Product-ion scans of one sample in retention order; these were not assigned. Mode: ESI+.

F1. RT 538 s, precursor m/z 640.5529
strong [> 50 %]	640.5446
medium [10–50 %]	297.2058 200.9497 264.9291 150.1266 294.9355 267.2646 313.1200 193.1973 195.1805 386.8889 576.3002 111.0793 226.9530 378.9175 297.2436 403.2725 303.2853 320.8690 249.2505 270.8540 503.2693 507.3492 332.8062 435.2425 488.3362 239.9601 371.1633

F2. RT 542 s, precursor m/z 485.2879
strong [> 50 %]	417.2990 385.2693
medium [10–50 %]	418.3052 386.2772 135.0075 419.3146 284.2954 385.8650 483.2590 485.2856 393.2573 401.1820 422.8116 388.2866 371.2485 419.2834 468.3599 363.2814
weak [≤ 10 %]	385.8923 353.1944 254.2909 254.9324 344.1865 387.2604 465.5173 465.2640 262.9187 388.1278

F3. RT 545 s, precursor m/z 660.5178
strong [> 50 %]	518.4879 519.4933 500.4803 501.4799 262.2531
medium [10–50 %]	520.5002 502.4749 263.2545 598.4562 599.4607 270.9850 155.1769 262.9277 518.2458 281.2626 265.1039 119.0862 107.0865 246.2339 320.8499 146.9806 121.1014 256.2549 280.2664 226.9510 332.2980 184.8904 447.2146

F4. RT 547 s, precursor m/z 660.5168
strong [> 50 %]	518.4932 500.4845 519.4920
medium [10–50 %]	262.2491 501.4856 280.2600 520.5027 337.2357 598.4605 278.2337 256.2617 319.1922 501.0707 263.2444 265.9667 456.8321 264.1296
weak [≤ 10 %]	119.0841 252.8779 320.8706 519.4384 280.8824 290.2481 473.3855 375.7129 485.8810 573.3516 197.9649

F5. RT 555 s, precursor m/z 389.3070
strong [> 50 %]	179.1425 123.0800
medium [10–50 %]	149.0213 389.3015 180.1435 333.2422 111.0799 135.0790 107.0864 167.1387 189.1193 121.0990 177.1285 167.0318 180.1208 357.2796 149.0967 136.1146
weak [≤ 10 %]	123.0008 322.1925 206.1595 245.1918 94.0741 149.1319 159.1159 181.1426 105.0675 124.0813

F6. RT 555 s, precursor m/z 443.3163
strong [> 50 %]	411.2861 443.3117
medium [10–50 %]	412.2884 389.3032 413.2964 441.3489
weak [≤ 10 %]	137.1336 239.9291 186.9473 390.3176 123.1224 413.0867 253.1046 172.0955 216.2587 229.1558 413.8313 411.9356 327.9841 345.1831 165.0931 203.0909 309.1152 412.6742 414.9048 410.2279 240.9938 407.2947

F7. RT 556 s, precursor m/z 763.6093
strong [> 50 %]	393.2969 184.0725
medium [10–50 %]	394.2980 336.9286
weak [≤ 10 %]	226.9422 200.9467 185.0734 394.1288 504.8776 332.1674 496.2841 534.1962 124.9972 352.8985 294.9388 348.1808 405.9103 490.7842 86.0972 353.9118 392.0534 395.3033 421.9229 430.9145 393.8721 394.0498 401.2367 615.8549

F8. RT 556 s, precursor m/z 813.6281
strong [> 50 %]	443.3134
medium [10–50 %]	444.3132 393.2907
weak [≤ 10 %]	445.3204 184.0748 472.9014 443.3694 783.6942 701.7681 479.8719 467.1878 200.9519 448.9037 147.1206 551.9396 107.9656 376.1333 324.9026 443.2379 158.9655 264.9354 404.9005 411.2801 413.2687 605.8015 697.3572 187.0779 337.9265

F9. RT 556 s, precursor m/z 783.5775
strong [> 50 %]	393.2986 413.2682
medium [10–50 %]	394.3052 184.0740 414.2688 443.3176 226.9490
weak [≤ 10 %]	200.9513 294.9388 729.5157 310.9263 359.2217 202.9888 306.9073 301.1417 216.9312 411.2806 446.9054 765.5714 405.3652 415.2657 416.2761 442.8148 395.3016 158.9655 368.8930 735.9523 185.0798

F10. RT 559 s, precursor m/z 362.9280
strong [> 50 %]	158.9648
medium [10–50 %]	240.0861 301.1813 198.0009 361.1930 261.1748 226.9509 361.2433 294.1256 309.3103 320.2806 289.2111

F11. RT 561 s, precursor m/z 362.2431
strong [> 50 %]	362.2381
medium [10–50 %]	109.0995 226.9284 158.9648 105.0530 90.9785 155.0823 345.2304 104.9674 277.1485 230.0600 210.9588 232.0474 305.1276 295.1057
weak [≤ 10 %]	227.1268 179.1444 327.2845 233.0276 359.6511

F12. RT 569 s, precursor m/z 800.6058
strong [> 50 %]	800.5976
medium [10–50 %]	462.8734 243.9396 226.9514 158.9680 436.8836 426.1313 304.1798 360.1765 404.9203 523.4232 200.9499 259.9382 184.0712 430.1131 613.3334 268.9313 326.8904 514.8041 107.9655 308.8836 353.9153 731.4722 184.0928 104.1028 328.9109 213.0688 798.4202

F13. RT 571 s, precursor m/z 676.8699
strong [> 50 %]	200.9510 336.9233
medium [10–50 %]	415.2533 232.9096 270.8570 393.2978 337.8495 378.9133 315.1443 404.9158 201.9438 311.1437 227.9582 237.1504 335.2282 385.2384 463.8984 215.0633 135.0024 270.9717 226.9408 311.8392 674.4092 607.4529 607.5118 310.1644 576.4525 344.1964

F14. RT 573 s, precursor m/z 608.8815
strong [> 50 %]	200.9528
medium [10–50 %]	336.9385 265.9606 135.0005 252.1973 539.3615 607.3712 163.0719 268.9404 158.9608 242.9353 337.8497 467.5372 226.9459 310.9269 221.1121 420.8942 201.9500 347.7398 378.9182 293.0797 441.3052 462.8971 404.9374 393.2845 606.4348 174.9586 491.2350

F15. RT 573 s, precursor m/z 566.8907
strong [> 50 %]	226.9510 158.9618
medium [10–50 %]	294.9447 200.9500 90.9751 485.4124 271.9003
weak [≤ 10 %]	397.1777 133.0858 258.9131 207.1357 565.2942 368.1831 393.2838 142.9507 174.9533 224.0962 294.8677 109.0625 252.8895 301.1374 312.3181 229.9674 411.7983 190.9278 193.1257 207.1013 393.8768

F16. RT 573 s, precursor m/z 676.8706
strong [> 50 %]	200.9496
medium [10–50 %]	336.9271 123.0409 616.5082 256.9028 294.9370 226.9500 328.8937 181.8053 338.9414 644.3187 216.9240 472.9057 206.8895 274.1989 405.9312 461.2031 501.4279 253.8751 270.9756 310.9305 322.8618 406.3362 262.9121 320.8695 393.3041 673.8633 404.9294

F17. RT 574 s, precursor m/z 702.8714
strong [> 50 %]	226.9515
medium [10–50 %]	296.8634 362.9300 451.8273 349.9961 559.3809 200.9531 216.9240 294.9414 363.9377 371.2329 447.3080 346.8052 467.5415 394.3050 406.2921 227.0103 362.9664 411.1846 158.9608 224.9789 218.9100 349.2035 430.9143 496.1477 587.7567 315.0145 573.8671

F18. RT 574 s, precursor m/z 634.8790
strong [> 50 %]	226.9523
medium [10–50 %]	158.9602 216.9153 366.9050 362.9536 615.4611 287.1140 310.9269 191.8391 296.1746 295.1146 521.8458 631.4065 227.9468 294.9395 316.8610
weak [≤ 10 %]	397.1936 337.2691 362.9247 461.3142 261.1049 443.1759 446.3741 631.3715 631.4565 582.8889 367.1871 430.8369

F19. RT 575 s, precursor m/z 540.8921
strong [> 50 %]	200.9512
medium [10–50 %]	226.9545 158.9620 251.1285 500.3681 135.0052 404.2451 252.8817 286.8479 285.1483 337.1267 539.3201 345.1138 538.2485 389.1556 386.2872 309.1260 303.1577 441.3096 393.2967
weak [≤ 10 %]	394.8334 354.8456 443.3480 503.3284 201.2267 538.3731 378.9106

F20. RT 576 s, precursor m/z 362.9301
strong [> 50 %]	305.2023 273.1526 307.2221 158.9631 232.0699 275.1755 181.9263 172.0934 123.0808 242.0585 361.2502 226.9446
medium [10–50 %]	362.9250 159.8731 331.2623 361.2966 359.3021 179.1347

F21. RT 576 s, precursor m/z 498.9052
strong [> 50 %]	158.9618
medium [10–50 %]	226.9518 227.9561 190.1286 253.1337 281.0165 151.1480 212.2395 267.1533 325.1763 200.8713 216.9360 349.1518 353.0972 328.0753 184.8910 369.2535 496.4275 481.3132
weak [≤ 10 %]	159.9662 497.3132 385.2477 255.1517 202.9072 405.2422 227.2025 241.9564 227.8329

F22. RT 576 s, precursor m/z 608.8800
strong [> 50 %]	200.9525
medium [10–50 %]	336.9352 226.9500 268.9471 544.3094 404.9298 345.2470 576.4020 263.8845 222.8766 253.0959 270.0758 545.4987 250.9381 305.2614 243.9323 249.1601 275.0831 291.1752 546.8057
weak [≤ 10 %]	337.9276 201.9541 283.8963 293.1311 445.3199 320.8841 252.8870 280.8997

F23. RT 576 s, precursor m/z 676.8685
strong [> 50 %]	200.9516
medium [10–50 %]	226.9514 336.9272 158.9698 305.1903 316.8648 216.9155 404.9298 426.8438 291.1208 307.1803 607.4061 547.8905 675.3423 218.9222 543.0009 405.8394 582.8848 674.4220 135.0029 605.1422 201.9615 251.1305 252.8839
weak [≤ 10 %]	472.9053 503.4581 231.0554 406.9266

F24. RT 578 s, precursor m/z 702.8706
strong [> 50 %]	226.9534
medium [10–50 %]	158.9605 294.9358 352.1954 362.9258 354.3350 160.9716 407.2546 305.1213 335.2175 364.9209 466.5320 335.1154 214.0315 362.8458 430.9141 431.8941 294.8807 140.8996 166.0585 625.8118 348.0954 655.7386 439.3123 363.9445 216.9216 228.9570 669.4520

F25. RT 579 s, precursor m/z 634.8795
strong [> 50 %]	226.9512
medium [10–50 %]	184.8875 362.8521 195.0995 275.9012 319.2237 294.9438 320.8650 308.2088 393.2959 241.1945 158.9612 420.8889 173.1308 433.8688 228.9628 430.8438 162.1274 227.0435 574.4567 317.2675 343.1300 295.8860 244.2267 270.9796 308.8800 616.4471 292.8676

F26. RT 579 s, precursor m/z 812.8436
strong [> 50 %]	184.0724
medium [10–50 %]	200.9548 404.9142 226.9534 336.9301 201.9663 268.9473 473.8439 151.1278 442.2911 645.6207 541.8632 441.2965 158.9678 227.9541 280.8953 726.8344 649.8398 810.4992 419.3144 393.2911 718.7393 328.9252 396.0074 476.8203 540.8815 757.4590 349.2136

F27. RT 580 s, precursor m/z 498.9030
strong [> 50 %]	158.9629
medium [10–50 %]	226.9510 90.9728 225.1093 226.8834 396.0742 181.0941
weak [≤ 10 %]	307.1438 264.8766 299.1501 294.8528 242.9157 371.2198 403.3074 230.9241 309.1280 244.9453

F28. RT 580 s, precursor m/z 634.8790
strong [> 50 %]	226.9490
medium [10–50 %]	362.9265 158.9621 294.9367 536.2854 431.8890 500.1565 107.9674 193.1221 148.0850 265.1455 366.1339 365.1977 309.1665 98.0942 197.1112 227.9548 200.9520 352.1910 250.8485 362.8511 385.2612 255.1186 279.2630 336.9278 535.4515 601.4973
weak [≤ 10 %]	632.5495

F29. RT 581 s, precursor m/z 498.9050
strong [> 50 %]	158.9615
medium [10–50 %]	226.9539 90.9746 293.2179 268.1578 329.2097 184.8925 253.1419 140.9606 361.1620 226.2153 181.0779 294.9311 161.0238 497.2807 204.1780 252.8760 497.2318 159.9677 247.9130 311.1851 496.2427 162.9771 478.7595 496.1674 471.2473 228.9594
weak [≤ 10 %]	223.1338

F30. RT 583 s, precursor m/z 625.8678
strong [> 50 %]	200.9530 226.9520
medium [10–50 %]	158.9620 251.1239 393.2964 391.3295 379.9260 295.1479 201.9532 216.9255 174.9533 183.0606 285.2119 301.1822 259.9260 282.8883 282.9545 354.8154 585.4863 237.1507 284.9095 419.9189 294.9379 301.1373 357.1509 559.4374 243.9351 287.9745

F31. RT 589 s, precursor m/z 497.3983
strong [> 50 %]	497.3942
medium [10–50 %]	158.9637 226.9478
weak [≤ 10 %]	311.1123 294.9427 90.9787 337.1661 138.0230 179.9688 293.2461 295.1542 268.2922 492.5317 227.9644 226.0633 218.9272 272.1525 313.1692 223.9081 159.9758 272.9213 455.3103 343.2668 262.8793 296.8971 427.2292 339.9454 494.5743

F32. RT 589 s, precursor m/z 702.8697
strong [> 50 %]	226.9535
medium [10–50 %]	294.9460 499.8907 491.8198 362.8633 430.9023 342.8466 565.1606 531.3575 159.1161 324.8776 482.7536 158.9600 227.9558 369.9028 283.1481 302.9076 308.9328 200.9553 216.9207 293.8666 401.8549 280.8952 393.2957 431.9148 569.8779 260.9308 412.9775

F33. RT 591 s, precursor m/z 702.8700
strong [> 50 %]	226.9500
medium [10–50 %]	294.9364 362.9294 329.3983 243.9385 533.3822 576.9448 637.8824 639.3307 700.8192 158.9628 430.9274 228.1596 700.5400 386.8338 227.9582 569.3599 587.3018 200.9462 412.8520 310.9297 338.1203 399.0987 463.8727 601.3959 699.5396 463.3970 363.3295

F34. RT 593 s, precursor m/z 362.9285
strong [> 50 %]	158.9636 361.2454
medium [10–50 %]	226.9495 361.1673 147.1178 230.0689 295.2253 207.1061 240.0488 289.2445 276.2347 339.2477 90.9746 159.9728 297.1364 233.0701 229.9543
weak [≤ 10 %]	305.1936 346.2849 248.0541 361.4081 135.9983 319.2766 159.8118

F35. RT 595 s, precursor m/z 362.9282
strong [> 50 %]	158.9639 361.2370
medium [10–50 %]	226.9518 191.1331 129.9879 221.1643 206.1192 319.2765 179.1389 217.2191 227.9490 206.8741 240.0456 360.1757 176.9879 221.1140 208.8798 231.0692 361.2000 320.2302 328.2860 230.0598 122.9808 303.2289 261.1294 361.3588 361.0109 359.0435

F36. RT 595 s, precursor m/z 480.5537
strong [> 50 %]	480.5510
medium [10–50 %]	230.9270 411.1746
weak [≤ 10 %]	200.9462 242.2863 232.1261 214.2697 185.8925 238.1132 243.9402 351.1794 190.9241 256.2991 371.2119 438.2231 350.9705 352.0227 307.1017 423.2513 276.9761 300.8666 478.3112 207.0975 277.8976 476.3155 270.3130 354.8587

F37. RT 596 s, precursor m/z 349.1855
strong [> 50 %]	349.1826
medium [10–50 %]	254.2899 180.1342 161.0169 231.0665 230.0616 231.1966 107.9634 148.9777 340.3413 158.9641 279.1602 187.0260 320.1489
weak [≤ 10 %]	123.0803 334.1468 294.2144 179.1393 255.2492 235.1228 211.2107 347.1897 282.2845 324.3179 184.8875 129.9927 213.0454 232.0538

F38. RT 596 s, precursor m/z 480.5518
strong [> 50 %]	480.5486
medium [10–50 %]	142.9574
weak [≤ 10 %]	218.9182 158.9659 279.1170 226.9497 422.7445 478.3251 393.3032 439.3036 167.0986 216.1824 233.1525 109.9681 301.1330 311.1787 326.8963 419.3062 230.9274 270.3102 184.8929 343.1337 203.1900 291.2046 296.9036 367.3691 382.8203 343.1853

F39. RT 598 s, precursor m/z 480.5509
strong [> 50 %]	480.5453
medium [10–50 %]	313.1750 325.2781 194.9376 237.1221 300.8663
weak [≤ 10 %]	309.1520 199.0547 124.8971 439.1438 478.1409 474.7483 371.1694 234.0613 323.1139 478.4500 279.2026 310.8304 158.9598 433.2211 437.2484 121.0571 413.2834 209.8990

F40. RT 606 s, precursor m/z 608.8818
strong [> 50 %]	200.9525
medium [10–50 %]	226.9458 90.9767 228.9599 606.3939 268.9461 235.1351 392.9521 606.9135 279.1935 336.8370 294.8532 269.2513 132.9844 421.3178 285.1675 338.8717
weak [≤ 10 %]	200.8931 605.5317 190.9410 417.2062 187.9471 158.9617 336.9216 354.8932 404.9114 337.1074 107.9676

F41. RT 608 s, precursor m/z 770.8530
strong [> 50 %]	226.9537 362.9243
medium [10–50 %]	184.0702 430.9199 294.9376 158.9662 420.8777 355.1590 364.9225 429.1474 294.8597 378.8547 493.1139 410.1506 703.5183 621.8690 338.9694 429.8402 430.8336 768.5682 566.8052 416.8806 767.5093 277.9675 683.8213 767.5754 327.9115 432.9900

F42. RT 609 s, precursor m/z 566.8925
strong [> 50 %]	226.9501 158.9644
medium [10–50 %]	565.3226 160.9659 282.2822 220.9229 193.0843 532.3544 90.9751 310.3063 362.8642 503.8375 294.9391 184.0691 107.9659 191.0709 188.0541 257.0402 184.8828 563.8759 564.4147 282.3089 374.2800 227.9572 282.8408 505.0399
weak [≤ 10 %]	281.2933 293.1786

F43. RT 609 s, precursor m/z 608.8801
strong [> 50 %]	200.9522
medium [10–50 %]	158.9626 226.9523 128.9582 336.9290 217.0913 268.9339 243.9508 401.3493 381.2307
weak [≤ 10 %]	201.9783 337.8659 393.2967 415.2059 320.8701 331.2259 333.1664 446.8959 239.1566 255.2310 370.8114 261.0761 403.8370 556.8330 465.3154 421.3396 265.9607 339.0991

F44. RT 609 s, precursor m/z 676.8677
strong [> 50 %]	200.9509
medium [10–50 %]	336.9287 226.9539 317.9035 394.3037 306.2426 337.1706 488.3240 260.9410 673.9101 305.2091 402.9977 406.8381 243.9341 613.3896 294.9376 377.9543 471.3472 416.2853 149.0560 233.9137 268.9442 673.4556 205.1528 267.9702 262.9090 281.9011 305.0665

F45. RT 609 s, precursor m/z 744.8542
strong [> 50 %]	200.9524 336.9294 404.9159
medium [10–50 %]	226.9521 198.9633 361.0771 336.9733 184.0691 582.8727 271.0249 456.8457 201.9565 395.9019 362.9249 370.9072 677.4590 275.8956 328.9011 268.9420 626.8793 388.8477 404.9696 538.8073 280.8996 473.8279 404.8255 474.1532 608.8781

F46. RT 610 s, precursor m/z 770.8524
strong [> 50 %]	226.9519
medium [10–50 %]	158.9626 362.9234 430.9171 280.8863 414.1320 767.5236 294.9309 217.0854 371.2446 286.9119 498.8234 573.8579 352.8802 355.2881 184.0745 631.4218 340.8164 501.2054 573.4861 195.1028 363.9338 427.9010 502.8909 432.8429 507.8614 600.8122 549.3306

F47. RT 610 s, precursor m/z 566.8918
strong [> 50 %]	226.9520 158.9640
medium [10–50 %]	218.9163 227.9472 252.8720 366.9133 418.4163 491.3242 150.0321 363.8358 294.9402 498.2921 150.1296 353.2845 321.1518 339.0337
weak [≤ 10 %]	564.4014 282.2809 394.2608 564.6050 205.1445 326.1607 301.1932 176.9812 251.1843 142.9367 270.8877 458.8478

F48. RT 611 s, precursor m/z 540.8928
strong [> 50 %]	200.9525
medium [10–50 %]	158.9636 129.9819 268.9575 539.3252 227.9502 135.0042 293.1961 335.1022 474.4529 337.1857 148.9323 198.9926 326.1678 361.1381 397.8530 268.9326
weak [≤ 10 %]	236.9278 265.9709 321.1625 302.9676 226.9448 339.0080 538.5863 243.9418 311.1416 320.8595 340.8610

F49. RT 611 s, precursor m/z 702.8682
strong [> 50 %]	226.9521
medium [10–50 %]	362.9207 294.9406 158.9644 336.9299 345.1364 354.8836 643.5524 243.9325 497.2752 226.8788 367.8708 492.8473 582.8132 184.0802 203.0662 385.2714 147.0029 336.2398 361.2705 377.7069 645.3560 348.1117 378.8956 408.2850 637.4229 565.4136 256.2021

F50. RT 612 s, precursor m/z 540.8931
strong [> 50 %]	200.9521
medium [10–50 %]	299.0866 158.9634 233.0777 351.2153 252.8809
weak [≤ 10 %]	226.9537 507.2972 303.1513 520.5883 295.1486 132.9873 252.9727 298.2406 538.4155 375.9303 282.2793 252.0114 253.8883 201.9588 470.3308 479.3248 501.3532 358.8311 377.3091 342.2402 336.9336 516.2836

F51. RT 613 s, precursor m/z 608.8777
strong [> 50 %]	200.9523
medium [10–50 %]	226.9470 230.9311 265.9605 404.2008
weak [≤ 10 %]	308.9264 242.9446 294.9462 243.0221 259.9292 268.9385 129.9862 179.0705 250.8716 202.9637 510.7804 561.0106 336.9263 471.1286 283.2592 321.8577 606.3170 164.1002 594.3608 569.3279 606.4206 421.2168 132.9893

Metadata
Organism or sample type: Acropora yongei
Mass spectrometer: maXis
Study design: Acropora yongei corals were examined for changes in platelet-activating factor (PAF) and related lipids under tissue growth, shading versus higher UV light, and competitive interactions.
Extract: 70% methanol
Material: coral tissue extract
Method: C18 UPLC, positive ESI, maXis Q-TOF
Title: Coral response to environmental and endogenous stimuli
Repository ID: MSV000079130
